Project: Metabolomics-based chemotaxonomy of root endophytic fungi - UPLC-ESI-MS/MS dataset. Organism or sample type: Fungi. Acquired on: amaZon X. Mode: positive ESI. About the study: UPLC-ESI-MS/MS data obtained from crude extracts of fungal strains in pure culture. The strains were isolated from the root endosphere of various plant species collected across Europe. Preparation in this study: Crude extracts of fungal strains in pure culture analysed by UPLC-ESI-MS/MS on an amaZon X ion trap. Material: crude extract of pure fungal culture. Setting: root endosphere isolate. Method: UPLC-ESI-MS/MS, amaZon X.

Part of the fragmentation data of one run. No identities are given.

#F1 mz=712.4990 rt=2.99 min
350.8376 67
374.3087 61
382.8062 137
383.9293 54
384.8023 999
385.8084 269
502.9121 317
503.8982 62
534.7271 86
545.9204 434
546.9683 187
547.5486 137
548.5538 55
554.5972 63
555.5889 80
559.0289 103
559.9955 231
560.5529 107
560.9086 531
561.7922 58
577.9333 61
580.0812 87
580.8602 97
582.1207 56
602.9290 53
617.7949 73
647.7251 62
694.0891 60

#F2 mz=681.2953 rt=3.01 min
309.9452 34
333.0842 45
351.1151 31
351.9144 999
352.9113 205
384.6783 47
397.9286 39
400.9124 41
446.1163 99
470.9910 29
475.8658 39
496.8038 50
498.8988 44
504.9282 37
517.7714 26
520.8593 37
548.7405 85
587.8069 63
592.0844 44
594.9281 34
598.9312 52
617.9142 75
634.9277 44
661.9899 32
662.4520 65
663.0534 29
664.3091 70
664.9909 108

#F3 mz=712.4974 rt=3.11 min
266.8968 260
335.1143 531
381.8652 330
430.8347 272
436.8654 341
466.9594 360
469.1624 505
476.2092 557
486.9904 237
487.8029 256
488.8653 513
507.7401 260
532.1777 539
542.3970 323
553.8250 362
571.8037 218
593.7090 233
632.2523 231
637.8971 682
644.9944 473
649.0216 466
652.9282 211
664.3965 369
690.0767 223
692.9295 695
693.8221 999
695.2408 576
696.4604 212

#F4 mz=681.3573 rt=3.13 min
353.7706 209
355.8653 409
377.0225 250
395.9593 331
427.8971 491
451.7542 754
455.8340 375
457.0221 880
494.4281 425
500.9902 305
536.9597 542
581.1465 492
598.2095 627
604.3238 245
607.1468 414
610.0531 395
633.1792 599
633.9607 716
634.1840 246
640.0544 296
645.8350 671
646.1826 382
646.9006 429
661.8878 700
663.3375 731
664.1383 999
664.9976 224
668.7236 290

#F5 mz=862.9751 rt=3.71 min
440.9410 273
441.9586 263
442.9396 999
443.9490 110

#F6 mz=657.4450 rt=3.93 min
485.9456 104
486.9670 52
487.9855 23
503.9655 79
504.9944 29
621.1388 69
622.1319 60
639.1328 999
640.0580 318
641.1248 49

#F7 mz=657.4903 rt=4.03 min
485.9362 94
486.9267 60
504.0146 68
621.1020 167
622.0739 102
638.3790 29
639.1500 999
639.7462 23
640.1251 371
641.1863 32

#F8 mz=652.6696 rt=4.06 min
280.8281 68
311.8971 362
321.8338 406
323.9280 185
340.9670 434
353.9891 136
382.8924 77
396.8016 150
425.9277 503
457.0204 112
465.8959 158
484.7404 308
485.0928 129
492.0193 462
500.8340 341
515.9283 190
527.6780 242
588.3032 747
589.0216 477
607.2096 305
607.9600 540
615.7983 68
616.3367 791
623.1170 215
634.0588 499
634.2155 284
635.1567 999
639.0841 273

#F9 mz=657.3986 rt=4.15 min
282.8967 63
309.9514 270
310.9189 130
311.8442 116
335.9063 82
370.7406 77
439.8656 62
450.7587 82
460.8672 114
485.8982 98
486.9990 88
494.0534 47
496.9281 50
500.0219 72
504.0476 68
506.0224 102
524.1890 62
549.9916 51
583.2405 46
585.1780 67
595.0847 52
600.2723 61
621.1001 580
622.0804 159
623.1395 114
638.8127 137
639.1185 999
640.1773 166

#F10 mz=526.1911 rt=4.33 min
330.7071 45
393.8309 50
394.7118 24
404.2410 33
413.7512 30
419.7216 24
436.8239 35
437.8075 386
438.7883 131
439.8567 64
448.8137 34
452.2404 21
454.9908 25
463.7896 122
464.8238 22
465.8653 25
480.8216 103
481.8175 999
482.8723 190
483.8420 48
507.8884 94
508.8243 37

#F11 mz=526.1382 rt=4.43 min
362.8958 135
371.0215 275
379.0417 22
437.7083 183
437.9617 560
438.8027 304
448.9904 177
479.6773 207
480.7293 396
480.9695 663
481.1962 92
481.7870 999
482.0514 366
482.9188 609
492.7678 65
494.8310 52
495.0865 214
497.7405 321
506.0843 282
507.9804 762
509.9867 49
523.6600 42

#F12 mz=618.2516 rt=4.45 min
296.9925 24
297.9222 25
298.9411 23
356.9551 176
357.9547 27
363.9622 33
420.9146 24
460.0518 47
460.8803 34
480.0524 20
481.0041 999
481.9419 135
482.0544 23
483.0659 31
487.9612 215
488.9233 49
494.1034 28
499.9289 21
602.1787 37
